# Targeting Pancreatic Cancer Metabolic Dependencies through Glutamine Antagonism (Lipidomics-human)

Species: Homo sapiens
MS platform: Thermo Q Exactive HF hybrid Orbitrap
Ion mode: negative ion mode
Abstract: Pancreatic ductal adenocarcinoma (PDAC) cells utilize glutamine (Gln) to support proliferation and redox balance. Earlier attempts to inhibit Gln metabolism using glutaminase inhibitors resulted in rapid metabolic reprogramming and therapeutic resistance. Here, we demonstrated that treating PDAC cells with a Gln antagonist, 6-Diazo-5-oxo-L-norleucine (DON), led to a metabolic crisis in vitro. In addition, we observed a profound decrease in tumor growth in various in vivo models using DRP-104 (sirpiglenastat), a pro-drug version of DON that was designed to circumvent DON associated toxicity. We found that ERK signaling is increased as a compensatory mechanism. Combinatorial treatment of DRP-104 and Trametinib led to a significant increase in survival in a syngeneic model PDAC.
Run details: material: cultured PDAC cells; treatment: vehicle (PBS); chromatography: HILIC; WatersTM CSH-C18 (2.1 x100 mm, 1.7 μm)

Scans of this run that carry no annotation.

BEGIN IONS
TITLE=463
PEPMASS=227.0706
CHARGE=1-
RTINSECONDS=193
93.0335 24
134.0366 5
177.8864 3
212.8611 8
225.0556 5
227.0706 100
END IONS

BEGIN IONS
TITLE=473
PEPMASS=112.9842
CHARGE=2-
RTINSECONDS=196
68.9945 100
END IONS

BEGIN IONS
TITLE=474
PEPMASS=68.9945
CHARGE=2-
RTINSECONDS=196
68.9945 100
77.7454 1
77.7579 2
77.7802 2
77.7906 1
END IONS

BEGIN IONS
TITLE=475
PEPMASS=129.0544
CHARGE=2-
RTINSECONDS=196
77.7475 42
77.7547 48
77.7600 37
77.7773 68
77.7876 32
77.7923 42
121.4701 47
121.4841 38
121.4946 96
121.5083 37
121.5184 39
121.5276 69
121.5388 100
121.5578 44
END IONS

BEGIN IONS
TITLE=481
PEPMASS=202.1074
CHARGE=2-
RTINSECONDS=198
77.7440 18
77.7571 22
77.7804 17
77.7904 15
95.9748 13
121.4825 13
121.4935 14
121.5079 21
121.5281 18
121.5583 13
130.0860 14
149.0015 23
158.1178 25
202.1075 100
END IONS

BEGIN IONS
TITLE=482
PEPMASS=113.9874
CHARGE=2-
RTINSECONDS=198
68.9945 100
69.9978 93
77.7425 24
77.7511 12
77.7567 26
77.7766 34
77.7878 23
121.4701 12
121.4780 11
121.4869 44
121.5052 14
121.5273 25
121.5380 18
121.5494 18
END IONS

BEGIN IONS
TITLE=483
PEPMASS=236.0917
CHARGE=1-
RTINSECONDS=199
51.9428 7
88.0392 100
147.0445 18
236.0913 72
END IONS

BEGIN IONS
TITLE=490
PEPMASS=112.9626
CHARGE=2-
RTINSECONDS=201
68.9945 100
END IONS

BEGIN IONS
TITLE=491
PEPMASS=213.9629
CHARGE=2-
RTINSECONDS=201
57.9744 17
77.7566 12
77.7797 11
77.7901 6
121.4658 6
121.4909 16
121.5060 5
121.5170 10
121.5273 5
121.5348 14
121.5558 7
134.0058 65
150.0005 7
213.9631 100
END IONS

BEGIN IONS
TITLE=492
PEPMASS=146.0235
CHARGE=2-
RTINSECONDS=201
77.7322 4
77.7458 5
77.7536 4
77.7596 5
77.7785 8
77.7847 2
77.7892 6
121.4433 2
121.4705 4
121.4862 7
121.5130 6
121.5340 10
121.5555 5
146.0236 100
END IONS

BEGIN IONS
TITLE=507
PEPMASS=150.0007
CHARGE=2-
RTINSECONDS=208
77.7443 1
77.7491 1
77.7575 2
77.7806 2
77.7903 2
121.4867 2
121.4976 1
121.5122 2
121.5323 2
121.5435 1
121.5536 1
121.5631 1
122.0055 1
150.0008 100
END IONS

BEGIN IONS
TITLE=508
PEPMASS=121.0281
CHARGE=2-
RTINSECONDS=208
61.3808 1
76.1200 1
77.7232 1
77.7348 2
77.7462 3
77.7577 7
77.7770 4
77.7826 3
77.7910 5
77.8048 1
92.0255 3
93.0334 4
108.0203 4
121.0283 100
END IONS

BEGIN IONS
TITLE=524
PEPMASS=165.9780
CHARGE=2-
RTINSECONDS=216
57.9744 11
77.7482 2
77.7578 3
77.7796 3
77.7919 2
79.9561 15
102.0337 2
121.4725 1
121.4915 3
121.5104 1
121.5362 3
121.5587 2
134.0058 21
165.9780 100
END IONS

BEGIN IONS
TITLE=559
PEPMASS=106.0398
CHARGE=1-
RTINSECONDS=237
58.0589 2
64.0180 12
65.0132 13
81.0118 2
86.9750 2
106.0398 100
END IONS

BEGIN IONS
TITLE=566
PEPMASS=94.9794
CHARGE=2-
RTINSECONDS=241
76.9688 100
94.9794 36
END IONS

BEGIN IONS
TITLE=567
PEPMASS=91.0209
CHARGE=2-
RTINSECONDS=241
59.9660 16
74.9896 100
75.9609 8
77.7445 4
77.7575 7
77.7810 5
77.7911 5
91.0210 10
93.0001 76
END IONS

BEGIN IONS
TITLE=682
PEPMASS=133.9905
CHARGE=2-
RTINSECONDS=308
77.7453 8
77.7576 9
77.7802 9
77.7899 8
79.9560 7
80.9639 100
121.4724 5
121.4856 13
121.5106 9
121.5298 10
121.5409 6
121.5591 5
133.9905 12
END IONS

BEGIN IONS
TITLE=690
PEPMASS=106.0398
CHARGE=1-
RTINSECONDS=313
58.0618 4
64.0180 14
65.0132 19
106.0397 100
END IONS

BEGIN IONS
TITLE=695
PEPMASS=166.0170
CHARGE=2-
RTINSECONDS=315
79.9561 54
80.9638 2
166.0169 100
END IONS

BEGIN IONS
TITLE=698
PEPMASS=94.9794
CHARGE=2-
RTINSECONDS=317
76.9688 100
94.9793 38
END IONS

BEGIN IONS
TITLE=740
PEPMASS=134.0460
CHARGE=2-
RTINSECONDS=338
77.7591 4
77.7798 7
77.7888 5
77.7940 3
92.0244 9
107.0350 37
121.4661 5
121.4904 9
121.5118 5
121.5212 3
121.5301 5
121.5401 5
121.5572 5
134.0459 100
END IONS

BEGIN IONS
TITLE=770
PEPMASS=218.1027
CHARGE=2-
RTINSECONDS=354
71.0489 12
77.7431 15
77.7577 17
77.7780 27
77.7898 17
88.0392 100
121.4678 13
121.4848 21
121.5135 17
121.5261 11
121.5368 22
146.0811 70
213.1325 13
218.1027 46
END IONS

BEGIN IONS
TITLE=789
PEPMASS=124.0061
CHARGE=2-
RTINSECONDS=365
77.7568 6
77.7792 6
79.9562 100
80.9641 5
121.4904 8
121.5148 5
121.5344 8
124.0062 45
END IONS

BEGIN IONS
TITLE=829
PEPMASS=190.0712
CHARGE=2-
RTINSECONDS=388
74.0234 9
77.7433 14
77.7562 15
77.7794 11
77.7836 11
77.7895 14
102.0549 32
121.4614 7
121.4875 25
121.5114 11
121.5307 22
121.5502 12
146.0447 100
190.0712 16
END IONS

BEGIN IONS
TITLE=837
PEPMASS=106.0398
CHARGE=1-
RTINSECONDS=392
64.0182 12
65.0131 19
106.0397 100
END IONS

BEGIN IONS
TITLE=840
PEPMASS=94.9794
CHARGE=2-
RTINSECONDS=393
76.9688 100
94.9793 39
END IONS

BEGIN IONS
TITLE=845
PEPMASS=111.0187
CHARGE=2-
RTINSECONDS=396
77.7333 18
77.7455 36
77.7569 46
77.7774 54
77.7827 22
77.7916 24
111.0187 100
121.4625 27
121.4852 49
121.4955 15
121.5079 40
121.5180 20
121.5365 47
121.5538 32
END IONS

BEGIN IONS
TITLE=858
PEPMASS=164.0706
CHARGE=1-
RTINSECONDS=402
72.0079 27
120.0444 9
147.0440 100
164.0706 66
END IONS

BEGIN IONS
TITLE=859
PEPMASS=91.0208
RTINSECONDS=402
59.9660 8
74.9895 100
75.9612 5
77.7567 10
77.7796 11
77.7911 7
91.0210 11
END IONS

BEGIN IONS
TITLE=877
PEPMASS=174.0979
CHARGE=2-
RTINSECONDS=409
75.0116 26
77.7447 5
77.7553 9
77.7798 10
121.4692 4
121.4900 11
121.5120 8
121.5266 5
121.5375 9
155.9456 7
156.0743 100
174.0978 77
END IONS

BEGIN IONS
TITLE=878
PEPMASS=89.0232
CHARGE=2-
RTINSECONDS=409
50.9411 6
56.0655 5
76.3083 5
77.7343 7
77.7456 14
77.7557 23
77.7670 8
77.7748 10
77.7802 19
77.7879 10
79.8183 5
87.0078 4
89.0232 100
96.0946 4
END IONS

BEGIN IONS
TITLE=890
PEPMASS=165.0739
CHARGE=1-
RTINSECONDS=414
72.0078 17
73.0113 6
86.9807 5
148.0474 100
165.0743 71
END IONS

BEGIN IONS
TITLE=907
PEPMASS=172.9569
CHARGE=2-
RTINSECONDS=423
76.9689 6
77.7526 4
121.4829 4
121.5069 4
154.9462 100
172.9570 10
END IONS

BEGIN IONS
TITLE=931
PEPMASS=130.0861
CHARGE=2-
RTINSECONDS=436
77.7461 14
77.7572 24
77.7674 7
77.7809 22
77.7858 7
77.7891 8
77.7942 7
121.4727 8
121.4943 25
121.5134 20
121.5304 15
121.5416 11
121.5562 14
130.0861 100
END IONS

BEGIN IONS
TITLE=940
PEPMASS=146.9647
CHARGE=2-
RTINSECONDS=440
61.9871 100
77.7426 6
77.7558 12
77.7798 10
77.7902 9
121.4659 7
121.4917 12
121.5071 6
121.5270 8
121.5382 6
END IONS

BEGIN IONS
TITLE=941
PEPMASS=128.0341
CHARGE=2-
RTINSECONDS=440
77.7343 13
77.7460 24
77.7571 35
77.7770 31
77.7826 16
77.7910 23
93.4906 9
121.4684 21
121.4894 43
121.5122 27
121.5288 28
121.5398 17
121.5565 20
128.0341 100
END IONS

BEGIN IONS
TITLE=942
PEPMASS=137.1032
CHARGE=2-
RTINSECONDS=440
77.7329 14
77.7445 22
77.7556 38
77.7762 29
77.7819 15
77.7906 24
121.4620 14
121.4838 27
121.4947 18
121.5069 21
121.5167 14
121.5332 43
121.5521 12
137.1034 100
END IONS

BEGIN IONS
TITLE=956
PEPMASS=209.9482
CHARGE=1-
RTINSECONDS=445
61.9871 100
77.7440 5
77.7573 5
77.7755 4
121.5087 5
121.5298 6
209.9481 70
END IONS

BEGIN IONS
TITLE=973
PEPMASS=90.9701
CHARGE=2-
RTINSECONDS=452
59.9660 16
74.9895 100
75.9610 8
77.7535 5
77.7591 7
77.7794 11
77.7929 5
90.9701 16
93.0001 68
END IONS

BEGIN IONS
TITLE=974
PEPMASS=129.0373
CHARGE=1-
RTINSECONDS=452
77.7458 35
77.7523 14
77.7574 52
77.7684 23
77.7735 22
77.7822 45
77.7904 31
121.4683 32
121.4916 62
121.5118 50
121.5234 34
121.5394 56
121.5566 14
129.0378 100
END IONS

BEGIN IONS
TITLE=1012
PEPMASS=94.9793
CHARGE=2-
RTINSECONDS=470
76.9688 100
94.9793 35
END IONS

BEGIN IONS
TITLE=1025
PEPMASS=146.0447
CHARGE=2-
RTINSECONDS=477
57.0335 7
70.0286 11
72.0444 9
74.0235 100
77.7848 8
84.0442 39
98.0234 35
104.0341 10
116.0340 19
121.4645 8
121.4891 14
121.5218 7
121.5339 14
146.0450 13
END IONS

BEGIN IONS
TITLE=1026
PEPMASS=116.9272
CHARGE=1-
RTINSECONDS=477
77.7424 4
77.7475 3
77.7546 7
77.7675 3
77.7771 7
77.7824 4
77.7873 4
77.7922 5
99.9245 64
116.9271 100
END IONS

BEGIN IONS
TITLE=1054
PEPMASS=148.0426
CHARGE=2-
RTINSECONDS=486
77.7343 23
77.7434 39
77.7524 26
77.7580 59
77.7785 99
77.7903 57
77.8017 21
121.4459 19
121.4647 28
121.4733 23
121.4924 90
121.5095 68
121.5330 100
121.5550 53
END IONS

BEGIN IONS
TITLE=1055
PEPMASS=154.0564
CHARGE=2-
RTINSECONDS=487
77.7342 33
77.7436 42
77.7531 25
77.7585 53
77.7803 70
77.7921 47
105.0495 28
121.4649 28
121.4825 30
121.4930 74
121.5112 42
121.5342 100
121.5589 42
154.0565 60
END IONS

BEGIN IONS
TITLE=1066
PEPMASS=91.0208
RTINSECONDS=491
59.9661 11
74.9895 100
75.9608 4
77.7433 5
77.7573 10
77.7767 8
77.7881 6
91.0207 12
END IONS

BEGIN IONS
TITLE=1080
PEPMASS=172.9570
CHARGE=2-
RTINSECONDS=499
76.9688 6
77.7794 4
121.4907 5
121.5349 5
154.9462 100
172.9568 10
END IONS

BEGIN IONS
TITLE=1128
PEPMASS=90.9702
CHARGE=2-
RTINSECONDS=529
59.9661 15
74.9895 100
75.9608 6
77.7456 4
77.7529 10
77.7768 11
77.7858 6
90.9701 31
93.0000 73
END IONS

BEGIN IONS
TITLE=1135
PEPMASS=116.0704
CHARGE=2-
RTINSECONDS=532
77.7346 6
77.7466 11
77.7528 9
77.7584 15
77.7784 21
77.7875 8
77.7926 8
116.0703 100
121.4653 10
121.4874 22
121.5108 18
121.5274 12
121.5389 13
121.5555 11
END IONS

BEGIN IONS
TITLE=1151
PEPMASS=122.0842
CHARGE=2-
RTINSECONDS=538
77.7338 9
77.7422 8
77.7462 12
77.7534 12
77.7591 18
77.7664 10
77.7721 17
77.7760 10
77.7818 23
77.7908 22
77.8006 7
86.6791 7
115.0667 8
122.0842 100
END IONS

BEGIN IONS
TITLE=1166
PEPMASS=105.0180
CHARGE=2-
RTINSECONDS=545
59.0125 16
72.9921 52
75.0075 44
77.7329 14
77.7437 24
77.7545 38
77.7792 31
77.7873 20
105.0180 100
121.4676 22
121.4884 50
121.5099 32
121.5368 33
121.5525 22
END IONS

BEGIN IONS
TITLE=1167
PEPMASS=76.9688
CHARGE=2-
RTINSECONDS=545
59.9661 4
76.9688 100
94.9793 25
END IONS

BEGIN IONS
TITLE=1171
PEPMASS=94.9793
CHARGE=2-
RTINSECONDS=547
76.9688 100
94.9794 38
END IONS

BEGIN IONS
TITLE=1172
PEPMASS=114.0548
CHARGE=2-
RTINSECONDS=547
77.7321 4
77.7425 10
77.7527 12
77.7765 15
77.7841 4
77.7891 9
114.0547 100
121.4577 5
121.4679 6
121.4883 17
121.5077 13
121.5229 6
121.5342 14
121.5481 6
END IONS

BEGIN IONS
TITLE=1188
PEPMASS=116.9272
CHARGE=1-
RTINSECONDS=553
99.9245 60
116.9271 100
END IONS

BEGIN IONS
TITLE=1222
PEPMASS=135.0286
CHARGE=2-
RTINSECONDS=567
72.9917 12
75.0075 100
77.7429 8
77.7559 22
77.7790 23
77.7882 13
77.7933 9
121.4666 12
121.4912 23
121.5053 8
121.5172 13
121.5359 25
121.5553 13
135.0287 40
END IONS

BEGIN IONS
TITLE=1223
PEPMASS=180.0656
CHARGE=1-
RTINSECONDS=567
72.0079 15
93.0333 17
119.0489 30
163.0389 65
180.0656 100
END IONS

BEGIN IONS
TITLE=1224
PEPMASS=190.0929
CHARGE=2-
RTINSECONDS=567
75.0114 18
77.7450 8
77.7585 8
77.7777 10
77.7845 6
77.7888 7
99.0534 14
121.4868 12
121.5141 8
121.5340 13
121.5570 7
127.0756 27
172.0691 61
190.0928 100
END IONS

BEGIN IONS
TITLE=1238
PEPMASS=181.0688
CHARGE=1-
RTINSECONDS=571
72.0081 11
73.0111 5
93.0334 6
94.0370 7
101.8901 5
110.0528 4
119.0493 5
120.0521 22
142.1866 4
163.0393 7
164.0424 65
181.0691 100
END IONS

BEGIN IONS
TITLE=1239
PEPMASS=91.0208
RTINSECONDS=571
59.9660 10
74.9895 100
75.9608 5
77.7544 11
77.7747 8
77.7861 6
91.0207 8
END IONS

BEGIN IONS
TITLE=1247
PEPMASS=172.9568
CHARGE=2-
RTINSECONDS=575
76.9688 6
77.7557 4
77.7774 4
121.4902 5
121.5136 4
121.5318 5
154.9461 100
172.9566 9
END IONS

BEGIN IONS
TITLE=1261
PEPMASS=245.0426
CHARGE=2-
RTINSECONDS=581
77.7448 8
77.7517 10
77.7751 12
77.7852 7
77.7907 8
78.9578 82
121.4820 7
121.4926 9
121.5066 13
121.5265 13
121.5569 8
152.9946 55
171.0053 26
245.0427 100
END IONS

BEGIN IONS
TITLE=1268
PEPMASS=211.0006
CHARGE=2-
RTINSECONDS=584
62.9628 4
77.7413 3
77.7569 4
78.9578 33
96.9683 7
120.9685 5
121.4814 4
121.4922 3
121.5127 3
121.5215 4
121.5274 4
121.5377 3
121.5521 3
211.0005 100
END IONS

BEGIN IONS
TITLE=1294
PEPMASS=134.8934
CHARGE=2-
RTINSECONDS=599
77.7451 2
77.7540 2
77.7690 2
77.7751 2
77.7801 4
77.7911 2
99.9245 14
121.4646 2
121.4824 2
121.4927 3
121.5103 3
121.5239 3
121.5336 4
134.8934 100
END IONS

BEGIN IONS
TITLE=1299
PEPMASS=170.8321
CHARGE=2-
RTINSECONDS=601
77.7436 1
77.7532 1
77.7585 1
77.7755 1
77.7810 1
77.7877 1
121.4913 2
121.5115 1
121.5251 1
121.5346 2
170.8322 100
END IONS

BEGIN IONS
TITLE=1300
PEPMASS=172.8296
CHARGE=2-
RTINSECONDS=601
77.7410 1
77.7518 1
77.7573 1
77.7762 1
77.7815 1
77.7899 1
121.4611 1
121.4818 1
121.4928 1
121.5147 1
121.5296 2
121.5561 1
154.9462 5
172.8297 100
END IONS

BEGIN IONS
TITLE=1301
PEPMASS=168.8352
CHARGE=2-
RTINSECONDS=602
77.7344 1
77.7458 1
77.7570 1
77.7738 1
77.7778 1
77.7830 1
77.7916 1
121.4703 1
121.4908 2
121.5149 1
121.5244 1
121.5323 1
121.5431 1
168.8351 100
END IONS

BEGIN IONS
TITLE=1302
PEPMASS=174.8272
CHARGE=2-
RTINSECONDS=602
77.7459 1
77.7584 2
77.7652 1
77.7706 1
77.7794 3
77.7890 2
121.4660 2
121.4901 3
121.5036 1
121.5133 3
121.5238 2
121.5315 3
121.5428 1
174.8273 100
END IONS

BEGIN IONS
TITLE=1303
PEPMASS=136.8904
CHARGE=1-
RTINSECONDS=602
73.0017 1
73.9547 1
99.9245 12
101.9229 1
136.8905 100
END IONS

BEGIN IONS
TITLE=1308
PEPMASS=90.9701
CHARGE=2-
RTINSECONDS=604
59.9660 15
74.9895 100
75.9607 7
77.7458 5
77.7522 5
77.7577 4
77.7801 5
77.7897 6
90.9701 30
93.0001 67
END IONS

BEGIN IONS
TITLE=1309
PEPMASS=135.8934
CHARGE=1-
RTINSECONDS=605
77.7437 4
77.7527 3
77.7745 3
77.7797 7
77.7914 4
100.9245 14
121.4665 4
121.4839 5
121.5023 3
121.5136 6
121.5264 3
121.5368 7
121.5590 3
135.8935 100
END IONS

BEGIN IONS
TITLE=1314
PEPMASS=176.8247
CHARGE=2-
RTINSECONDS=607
77.7440 3
77.7493 2
77.7594 4
77.7763 2
77.7817 4
77.7886 2
77.7940 2
121.4447 2
121.4649 2
121.4755 2
121.4943 5
121.5131 4
121.5382 5
176.8248 100
END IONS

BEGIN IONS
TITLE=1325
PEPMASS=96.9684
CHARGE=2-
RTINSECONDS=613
76.9688 15
77.7327 22
77.7413 24
77.7466 29
77.7547 75
77.7597 31
77.7730 44
77.7801 45
77.7844 48
77.7910 34
77.7957 27
78.9579 35
78.9655 100
93.4835 20
END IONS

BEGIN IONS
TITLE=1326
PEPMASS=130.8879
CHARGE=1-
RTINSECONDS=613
77.7423 2
77.7563 3
77.7649 1
77.7758 3
77.7871 1
86.9742 1
121.4653 2
121.4817 1
121.4920 2
121.5081 3
121.5320 4
121.5526 1
130.8880 100
END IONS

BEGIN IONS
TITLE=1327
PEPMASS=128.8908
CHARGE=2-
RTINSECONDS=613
77.7407 3
77.7454 3
77.7538 7
77.7761 9
77.7872 5
121.4657 4
121.4828 8
121.4929 2
121.5010 2
121.5119 5
121.5232 5
121.5347 5
121.5556 2
128.8908 100
END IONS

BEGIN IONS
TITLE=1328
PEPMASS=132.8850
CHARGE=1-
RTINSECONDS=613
97.9299 4
132.8850 100
END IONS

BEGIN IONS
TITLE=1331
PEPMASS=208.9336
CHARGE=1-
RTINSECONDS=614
77.7408 45
77.7460 38
77.7535 100
77.7581 34
77.7763 85
77.7813 40
77.7873 64
121.4655 58
121.4793 41
121.4905 76
121.5050 54
121.5144 37
121.5244 85
121.5433 61
END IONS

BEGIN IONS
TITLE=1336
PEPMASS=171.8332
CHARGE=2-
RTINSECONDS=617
77.7423 5
77.7558 8
77.7749 7
77.7805 3
77.7864 4
121.4634 4
121.4875 10
121.5052 6
121.5155 4
121.5267 8
121.5492 4
134.8641 24
136.8616 25
171.8330 100
END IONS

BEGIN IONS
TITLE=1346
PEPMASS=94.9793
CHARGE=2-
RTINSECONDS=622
76.9688 100
94.9793 37
END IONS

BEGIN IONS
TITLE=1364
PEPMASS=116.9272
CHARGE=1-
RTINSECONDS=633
77.7338 3
77.7405 3
77.7450 3
77.7516 3
77.7569 5
77.7716 3
77.7777 10
77.7861 5
99.9245 63
116.9272 100
END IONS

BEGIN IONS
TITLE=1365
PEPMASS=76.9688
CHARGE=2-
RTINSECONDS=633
59.9661 5
76.9688 100
94.9793 26
END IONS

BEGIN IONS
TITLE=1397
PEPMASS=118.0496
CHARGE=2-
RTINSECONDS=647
72.0079 51
74.0235 100
77.7461 5
77.7785 7
118.0495 17
121.4864 5
121.5132 6
121.5344 9
121.5555 4
END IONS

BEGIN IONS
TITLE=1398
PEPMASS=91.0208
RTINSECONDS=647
59.9661 11
74.9895 100
75.9610 5
77.7436 5
77.7563 10
77.7793 10
77.7895 5
91.0205 10
END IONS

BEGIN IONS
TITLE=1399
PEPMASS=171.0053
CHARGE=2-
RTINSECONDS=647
77.7571 7
77.7817 5
77.7917 5
78.9578 100
96.9682 5
121.4918 8
121.5186 4
121.5390 5
171.0069 16
END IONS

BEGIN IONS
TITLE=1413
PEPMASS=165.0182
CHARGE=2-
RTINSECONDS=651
77.7437 4
77.7574 5
77.7767 6
77.7875 4
121.0282 100
121.4936 4
121.5113 6
121.5326 7
121.5525 4
165.0179 11
END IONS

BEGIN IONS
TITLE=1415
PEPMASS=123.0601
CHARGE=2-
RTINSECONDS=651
75.0113 49
77.0273 100
77.7431 27
77.7535 28
77.7589 38
77.7768 46
77.7899 44
121.4664 39
121.4863 61
121.5070 37
121.5180 27
121.5340 78
121.5418 23
121.5585 36
END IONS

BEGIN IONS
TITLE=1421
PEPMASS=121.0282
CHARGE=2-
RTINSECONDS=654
57.9376 19
77.7339 28
77.7477 49
77.7556 91
77.7611 43
77.7697 39
77.7807 100
77.7852 23
77.7917 69
79.3454 19
85.9794 20
88.1395 24
121.0279 89
END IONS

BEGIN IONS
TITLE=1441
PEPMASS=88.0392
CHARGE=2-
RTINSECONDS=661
56.8951 6
73.4163 5
77.7322 9
77.7468 10
77.7560 33
77.7609 8
77.7658 9
77.7703 8
77.7775 33
77.7892 22
77.7941 8
77.8019 6
88.0392 100
93.4829 9
END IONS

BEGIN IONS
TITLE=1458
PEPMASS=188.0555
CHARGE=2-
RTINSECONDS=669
59.0125 29
77.7419 13
77.7545 20
77.7792 17
100.0755 21
102.0547 73
121.4839 21
121.5093 17
121.5314 26
128.0341 100
144.0656 39
146.0452 13
170.0448 23
188.0556 39
END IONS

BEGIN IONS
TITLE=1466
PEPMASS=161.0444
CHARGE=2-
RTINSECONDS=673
57.0333 75
59.0126 15
77.7420 12
77.7529 16
77.7773 19
77.7823 12
99.0439 100
101.0233 23
121.4902 22
121.5113 12
121.5269 16
121.5375 12
121.5532 13
161.0447 32
END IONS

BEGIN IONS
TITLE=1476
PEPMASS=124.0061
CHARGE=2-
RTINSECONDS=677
79.9561 100
124.0061 74
END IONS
